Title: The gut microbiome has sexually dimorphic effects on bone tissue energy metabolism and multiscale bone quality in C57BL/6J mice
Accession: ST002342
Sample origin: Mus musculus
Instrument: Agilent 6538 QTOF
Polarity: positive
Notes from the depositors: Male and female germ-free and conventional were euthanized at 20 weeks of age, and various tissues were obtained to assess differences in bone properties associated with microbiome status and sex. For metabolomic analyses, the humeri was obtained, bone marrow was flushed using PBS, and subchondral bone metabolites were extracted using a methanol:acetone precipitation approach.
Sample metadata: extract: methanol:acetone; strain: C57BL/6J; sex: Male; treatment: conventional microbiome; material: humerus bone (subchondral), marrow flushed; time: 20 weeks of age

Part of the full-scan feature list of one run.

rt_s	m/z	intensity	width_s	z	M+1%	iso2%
70	262.196	3.9e4	23	-	-	-
71	780.536	7.3e5	10	1	42	11
71	773.440	3.7e4	11	1	45	-
71	574.424	2.9e4	11	-	-	-
72	243.117	4.8e4	35	-	-	-
72	377.227	4.2e4	22	-	-	-
75	619.450	1.9e4	7	-	-	-
75	632.467	1.5e4	5	-	-	-
76	604.429	1.2e6	5	-	-	-
76	597.328	2.4e4	11	-	-	-
76	353.223	2.4e4	8	-	-	-
76	298.220	1.9e4	12	-	-	-
78	192.155	1.2e6	19	1	10	-
78	174.143	5.4e5	22	-	-	-
78	356.256	8.9e4	16	1	19	-
78	156.135	8.5e4	20	-	-	-
78	175.150	5.9e4	20	-	-	-
78	393.219	5.6e4	16	-	-	-
78	838.573	4.7e4	14	1	48	-
78	444.272	2.4e4	15	-	-	-
79	648.459	1.6e6	8	1	36	-
79	824.562	4.7e5	10	1	42	12
79	796.533	9.6e4	16	-	-	-
79	662.473	8.4e4	10	1	36	-
79	116.102	5.6e4	19	-	-	-
79	267.056	4.0e4	18	-	-	-
79	134.113	4.0e4	22	-	-	-
79	342.205	2.4e4	10	-	-	-
79	400.250	2.1e4	18	-	-	-
79	634.445	1.8e4	7	-	-	-
79	676.493	1.7e4	8	-	-	-
79	817.457	1.6e4	25	-	-	-
81	625.385	3.1e5	11	1	34	8
81	622.431	2.4e4	8	-	-	-
81	651.464	2.3e4	7	-	-	-
81	231.080	1.5e4	7	-	-	-
81	639.395	1.5e4	5	-	-	-
81	326.210	1.3e4	5	-	-	-
82	321.123	7.2e4	15	-	-	-
82	337.123	2.9e4	15	-	-	-
82	265.076	2.1e4	12	-	-	-
83	706.497	7.3e4	14	1	41	-
83	275.107	5.4e4	14	-	-	-
83	192.020	3.0e4	18	-	-	-
83	257.097	2.0e4	15	-	-	-
83	720.515	1.6e4	5	-	-	-
83	488.298	1.6e4	14	-	-	-
83	386.230	1.5e4	16	-	-	-
85	692.488	1.0e6	12	1	39	10
85	664.453	3.7e5	11	1	39	10
85	319.132	6.2e4	18	-	-	-
85	685.386	5.6e4	11	1	33	-
85	683.421	3.7e4	10	-	-	-
85	678.466	2.8e4	11	-	-	-
85	882.602	1.8e4	12	-	-	-
85	533.101	1.3e4	10	-	-	-
86	669.410	6.7e5	8	1	36	8
86	275.141	4.3e4	11	-	-	-
86	628.336	2.6e4	14	-	-	-
86	418.076	2.1e4	22	-	-	-
87	868.586	9.7e4	20	1	50	15
87	289.036	7.5e4	22	-	-	-
87	333.182	5.7e4	12	-	-	-
87	363.155	3.8e4	40	-	-	-
87	287.059	1.8e4	5	-	-	-
89	840.558	4.8e4	16	1	53	-
89	195.117	2.6e4	20	-	-	-
89	325.030	2.1e4	15	-	-	-
89	303.135	1.6e4	16	-	-	-
89	555.085	1.3e4	10	-	-	-
90	174.010	8.3e4	22	-	-	-
90	204.118	3.3e4	15	-	-	-
90	440.060	2.2e4	15	-	-	-
90	347.164	1.8e4	15	-	-	-
90	421.196	1.5e4	8	-	-	-
91	727.449	6.2e4	11	1	41	-
91	722.495	2.7e4	12	-	-	-
91	385.137	1.3e4	7	-	-	-
93	713.437	8.5e5	12	1	40	10
93	708.476	2.9e5	16	1	41	11
93	729.410	4.5e4	14	1	41	-
93	319.169	2.9e4	5	-	-	-
93	377.207	1.0e4	8	-	-	-
95	245.133	1.4e4	37	-	-	-
97	173.076	5.8e4	26	-	-	-
97	391.188	1.8e4	18	-	-	-
97	160.127	1.7e4	11	-	-	-
98	773.440	2.2e4	22	1	52	-
98	766.521	1.8e4	16	-	-	-
98	217.241	1.2e4	10	-	-	-
98	120.101	1.2e4	5	-	-	-
100	884.587	1.5e4	26	-	-	-
100	465.222	1.4e4	18	-	-	-
101	752.509	1.7e5	20	1	45	13
101	771.478	6.7e4	15	1	44	-
101	912.614	1.5e4	41	-	-	-
102	757.458	7.9e5	14	1	42	10
105	104.104	2.0e5	12	1	6	-
105	709.467	1.5e4	7	-	-	-
108	217.103	2.0e6	26	1	9	1
109	435.215	1.9e4	18	-	-	-
110	509.252	1.2e4	22	-	-	-
112	815.500	5.5e4	16	1	48	17
113	801.487	6.1e5	14	1	44	11
113	798.536	1.0e4	20	-	-	-
115	825.561	4.1e4	7	-	-	-
115	239.142	3.8e4	16	-	-	-
115	753.492	1.6e4	7	-	-	-
115	412.237	1.1e4	8	-	-	-
116	123.054	2.4e5	11	1	8	-
116	197.001	1.8e5	30	1	7	-
116	138.097	9.0e4	16	-	-	-
116	203.011	4.4e4	38	-	-	-
116	284.203	3.9e4	16	-	-	-
116	116.102	1.4e4	56	-	-	-
116	175.016	1.2e4	7	-	-	-
116	329.043	1.0e4	45	-	-	-
117	429.163	1.3e4	23	-	-	-
119	110.031	4.6e4	18	-	-	-
119	407.182	3.4e4	26	-	-	-
119	479.241	1.3e4	15	-	-	-
119	553.275	1.1e4	19	-	-	-
120	153.039	1.1e5	18	-	-	-
120	136.013	1.7e4	20	-	-	-
121	859.529	5.1e4	12	1	42	14
123	124.082	8.5e5	5	1	8	-
123	451.212	2.2e4	10	-	-	-
123	441.257	9.7e3	7	-	-	-
124	261.128	2.7e6	22	1	10	2
124	845.516	4.2e5	12	1	46	13
124	434.250	6.4e4	11	2	45	-
124	218.982	4.8e4	42	-	-	-
124	303.959	1.2e4	27	-	-	-
124	388.935	1.0e4	25	-	-	-
125	261.431	1.0e4	16	-	-	-
127	328.230	2.2e4	19	-	-	-
127	797.515	1.5e4	11	-	-	-
127	371.943	1.2e4	26	-	-	-
130	284.179	1.4e4	41	-	-	-
130	301.122	1.3e4	25	-	-	-
131	451.205	2.1e4	15	-	-	-
132	214.136	3.4e5	27	1	10	-
132	903.555	3.5e4	15	1	48	-
132	473.193	2.8e4	14	1	21	-
132	451.212	2.3e4	12	-	-	-
132	277.118	1.4e4	18	-	-	-
134	463.274	2.5e4	11	2	54	-
135	889.538	2.4e5	12	1	47	13
135	456.264	1.4e5	11	2	49	-
135	203.046	5.0e4	19	-	-	-
135	135.001	3.3e4	67	-	-	-
135	104.990	2.4e4	25	-	-	-
135	437.183	2.1e4	19	-	-	-
135	286.971	1.0e4	20	-	-	-
136	305.154	1.4e6	19	1	13	2
136	977.594	2.6e4	33	1	58	-
138	233.061	2.2e4	22	-	-	-
138	345.145	2.2e4	19	-	-	-
138	841.536	1.3e4	11	1	53	-
138	432.267	9.7e3	12	-	-	-
139	137.106	2.5e4	44	-	-	-
140	517.218	2.7e4	19	-	-	-
140	372.252	2.3e4	16	-	-	-
142	107.965	8.0e4	33	-	-	-
143	243.936	4.1e4	29	-	-	-
143	495.231	2.1e4	22	1	26	-
145	485.282	3.3e4	12	2	49	-
145	947.577	1.6e4	35	1	59	-
145	437.190	1.4e4	12	-	-	-
145	160.127	1.0e4	14	-	-	-
146	478.275	1.7e5	12	2	53	-
146	933.562	9.0e4	33	1	52	16
147	949.537	1.4e4	10	1	43	-
147	475.799	1.1e4	11	-	-	-
149	349.176	1.5e6	16	-	-	-
149	350.184	2.1e5	16	-	-	-
149	351.180	3.7e4	16	-	-	-
149	486.264	1.5e4	11	-	-	-
150	454.276	2.0e4	14	2	43	-
150	327.197	1.9e4	16	-	-	-
150	561.239	1.4e4	18	-	-	-
151	365.153	1.2e5	11	1	15	10
151	226.948	5.6e4	26	-	-	-
151	270.975	1.2e4	30	-	-	-
151	344.222	9.7e3	14	-	-	-
153	123.088	6.0e5	59	-	-	-
153	158.959	1.9e4	29	-	-	-
153	523.302	1.2e4	34	-	-	-
154	234.976	3.2e4	16	-	-	-
154	539.262	1.6e4	20	-	-	-
154	416.278	1.4e4	14	-	-	-
154	212.140	1.2e4	72	-	-	-
155	120.101	9.4e4	26	-	-	-
155	102.088	9.3e4	23	1	6	-
155	212.997	2.0e4	20	-	-	-
157	395.208	4.7e4	15	1	14	-
157	507.300	3.1e4	16	2	60	-
157	515.282	1.2e4	11	2	60	-
158	500.290	1.3e5	15	2	55	-
158	498.309	2.6e4	11	2	44	-
158	316.980	1.6e4	11	-	-	-
160	202.987	5.9e4	27	-	-	-
160	508.280	4.8e4	12	2	48	-
160	497.812	1.8e4	12	-	-	-
160	257.069	1.3e4	23	-	-	-
160	182.009	1.1e4	23	-	-	-
160	993.567	1.1e4	14	1	59	-
161	393.206	1.5e6	15	1	17	-
161	476.292	1.8e4	30	2	59	-
161	509.276	1.2e4	11	-	-	-
161	583.285	1.1e4	26	-	-	-
161	449.021	9.8e3	44	-	-	-
164	409.178	5.3e5	15	1	17	10
164	388.249	5.4e4	15	1	19	-
164	371.219	3.1e4	15	1	23	-
165	371.159	1.1e4	11	-	-	-
166	218.962	1.9e4	29	-	-	-
166	212.951	1.2e4	16	-	-	-
168	110.031	3.7e4	20	-	-	-
168	196.982	3.6e4	20	-	-	-
168	307.041	2.5e4	11	-	-	-
169	137.041	6.4e5	20	1	7	-
169	291.062	1.3e5	19	1	13	-
169	159.025	1.0e5	20	1	9	-
169	432.274	9.0e4	15	1	22	-
169	119.032	3.5e4	19	-	-	-
169	329.018	2.2e4	22	-	-	-
169	415.250	2.1e4	15	-	-	-
169	559.140	1.2e4	8	-	-	-
169	427.105	1.1e4	7	-	-	-
170	124.086	7.2e5	76	-	-	-
170	181.007	1.5e5	25	-	-	-
170	138.097	9.0e4	41	1	11	15
170	313.048	7.8e4	25	1	11	-
170	529.310	1.9e4	33	2	53	-
170	537.293	1.7e4	14	2	48	-
170	217.097	1.6e4	22	-	-	-
172	538.277	1.1e4	15	2	70	-
173	522.300	7.3e4	14	2	51	-
173	530.287	5.3e4	15	2	57	-
173	258.275	2.3e4	34	-	-	-
173	519.823	1.3e4	16	-	-	-
173	520.823	1.2e4	5	-	-	-
174	498.301	2.0e4	16	-	-	-
176	437.227	1.6e6	15	1	19	3
176	453.201	8.4e5	15	1	19	10
176	319.132	3.1e4	20	-	-	-
176	231.249	1.5e4	31	-	-	-
176	460.307	1.5e4	14	-	-	-
177	291.133	1.7e4	20	-	-	-
177	506.290	1.3e4	25	2	55	-
177	152.115	1.2e4	99	-	-	-
177	226.152	1.1e4	50	-	-	-
179	453.164	1.2e4	26	-	-	-
180	205.063	2.5e5	29	1	7	-
181	230.245	8.4e4	35	-	-	-
181	244.072	6.0e4	19	1	9	-
181	221.035	1.1e4	29	-	-	-
181	135.001	1.1e4	30	-	-	-
183	227.048	8.6e4	30	1	7	-
183	295.033	1.4e4	29	-	-	-
183	336.064	1.3e4	15	-	-	-
183	320.090	1.2e4	16	-	-	-
184	363.155	8.8e4	19	1	18	-
184	476.299	4.9e4	14	-	-	-
184	551.322	1.5e4	18	-	-	-
184	559.312	1.4e4	19	2	54	-
185	379.127	2.2e4	19	-	-	-
185	212.997	1.1e4	29	-	-	-
185	243.019	1.0e4	26	-	-	-
187	552.302	4.3e4	15	2	57	-
187	544.313	4.0e4	19	2	67	-
187	137.102	2.1e4	8	-	-	-
187	560.292	1.3e4	15	-	-	-
188	550.318	1.2e4	20	-	-	-
189	481.253	1.4e6	15	1	20	4
189	497.230	8.6e5	15	1	22	10
189	520.315	1.9e4	19	2	54	-
189	528.302	1.8e4	25	2	58	-
189	504.328	1.4e4	15	-	-	-
189	477.302	1.3e4	14	-	-	-
191	549.241	2.9e4	14	1	27	-
191	137.106	2.2e4	16	-	-	-
196	407.182	1.1e5	16	1	18	5
196	423.154	3.4e4	15	-	-	-
196	581.321	1.0e4	25	2	58	-
198	156.100	2.8e4	16	-	-	-
198	363.016	1.3e4	26	-	-	-
199	541.259	5.4e5	8	1	22	12
199	520.323	2.3e4	8	1	30	-
199	242.922	1.5e4	23	-	-	-
200	103.952	2.4e5	15	-	-	-
200	542.254	1.2e5	10	1	52	11
200	105.951	1.1e5	15	1	5	-
200	226.948	4.1e4	23	-	-	-
200	574.315	2.5e4	10	2	57	-
200	548.353	1.4e4	8	-	-	-
200	158.959	1.2e4	23	-	-	-
202	526.282	2.4e5	11	1	23	-
202	593.272	3.4e4	10	1	33	-
202	566.325	2.9e4	11	2	66	-
202	542.327	2.6e4	12	2	43	-
202	451.212	2.6e4	15	-	-	-
203	216.918	3.0e4	7	-	-	-
203	564.341	1.3e4	5	-	-	-
204	102.127	5.9e4	16	1	8	-
204	206.890	1.3e4	5	-	-	-
204	583.243	1.2e4	7	-	-	-
207	214.136	4.7e5	10	1	11	-
207	150.123	2.4e4	14	1	15	-
209	467.182	1.5e4	7	-	-	-
210	284.179	3.8e4	10	1	17	-
210	108.077	2.9e4	18	-	-	-
210	134.093	1.5e4	16	-	-	-
210	162.123	1.4e4	15	-	-	-
211	192.155	3.0e5	15	1	11	-
211	160.127	4.5e4	7	-	-	-
211	118.120	3.0e4	12	-	-	-
211	156.135	2.6e4	16	-	-	-
211	134.113	2.0e4	15	-	-	-
211	116.102	1.6e4	16	-	-	-
211	148.110	1.4e4	23	-	-	-
213	102.088	5.3e5	7	1	6	-
213	120.101	4.8e5	8	1	7	51
213	174.143	1.6e5	15	-	-	-
213	116.106	2.0e4	14	-	-	-
213	175.150	1.8e4	15	-	-	-
213	101.058	1.3e4	7	-	-	-
213	262.196	1.2e4	16	-	-	-
217	116.887	1.2e4	31	-	-	-
217	304.735	1.1e4	14	-	-	-
218	112.895	2.3e5	25	-	-	-
218	114.891	1.1e5	27	-	-	-
221	585.277	2.3e5	8	1	26	12
221	569.309	1.3e5	14	1	27	6
224	204.118	2.3e4	14	-	-	-
226	104.541	1.2e4	12	3	28	-
228	104.104	9.8e6	33	1	5	-
229	104.527	1.3e4	20	-	-	-
232	112.046	9.2e4	42	1	6	-
232	282.043	6.6e4	20	1	14	10
232	266.068	4.1e4	41	1	12	-
232	596.325	1.1e4	11	2	60	-
233	613.337	1.4e5	12	1	32	8
233	318.157	9.9e3	10	-	-	-
234	629.305	3.2e5	11	1	28	13
234	162.109	6.8e4	26	1	9	-
234	200.064	1.9e4	18	-	-	-
237	206.170	5.7e4	12	1	14	-
237	122.923	1.0e4	15	-	-	-
239	250.196	4.8e4	14	1	13	-
239	138.101	2.9e4	33	-	-	-
241	316.206	1.1e4	16	-	-	-
241	618.343	1.0e4	14	-	-	-
243	170.028	4.0e4	14	-	-	-
243	192.121	3.1e4	20	-	-	-
243	154.056	2.6e4	12	-	-	-
243	136.045	1.9e4	14	-	-	-
243	364.901	1.3e4	29	-	-	-
243	350.920	1.2e4	29	-	-	-
244	132.075	3.0e5	11	1	6	-
244	185.958	1.3e5	33	-	-	-
244	316.980	4.3e4	22	-	-	-
244	495.920	3.5e4	14	-	-	-
244	642.918	2.4e4	12	-	-	-
244	435.984	2.1e4	10	-	-	-
244	187.955	1.7e4	34	-	-	-
244	658.888	1.3e4	12	-	-	-
244	511.893	1.1e4	14	-	-	-
244	920.932	1.1e4	10	-	-	-
245	148.000	2.1e5	10	1	3	5
245	169.983	1.8e5	30	-	-	-
245	126.019	9.8e4	10	-	-	-
245	479.950	4.7e4	18	-	-	-
245	163.975	4.5e4	8	-	-	-
245	523.040	2.9e4	8	-	-	-
245	420.012	2.8e4	10	-	-	-
245	398.027	2.7e4	8	-	-	-
245	457.967	2.2e4	10	-	-	-
245	294.997	1.9e4	10	-	-	-
245	789.911	1.9e4	11	-	-	-
245	441.988	1.9e4	10	-	-	-
245	273.011	1.6e4	10	-	-	-
245	160.132	1.6e4	12	-	-	-
245	795.051	1.5e4	5	-	-	-
245	610.971	1.3e4	10	-	-	-
245	334.949	1.3e4	27	-	-	-
245	545.019	1.3e4	7	-	-	-
245	833.002	1.2e4	7	-	-	-
245	604.959	1.2e4	10	-	-	-
245	854.987	1.2e4	7	-	-	-
245	817.030	1.1e4	7	-	-	-
245	707.995	9.9e3	8	-	-	-
247	332.953	6.8e4	27	-	-	-
247	348.923	4.5e4	29	-	-	-
247	626.942	2.7e4	12	-	-	-
247	773.934	1.7e4	14	-	-	-
247	936.904	1.2e4	10	-	-	-
247	497.921	1.1e4	14	-	-	-
247	805.885	1.1e4	10	-	-	-
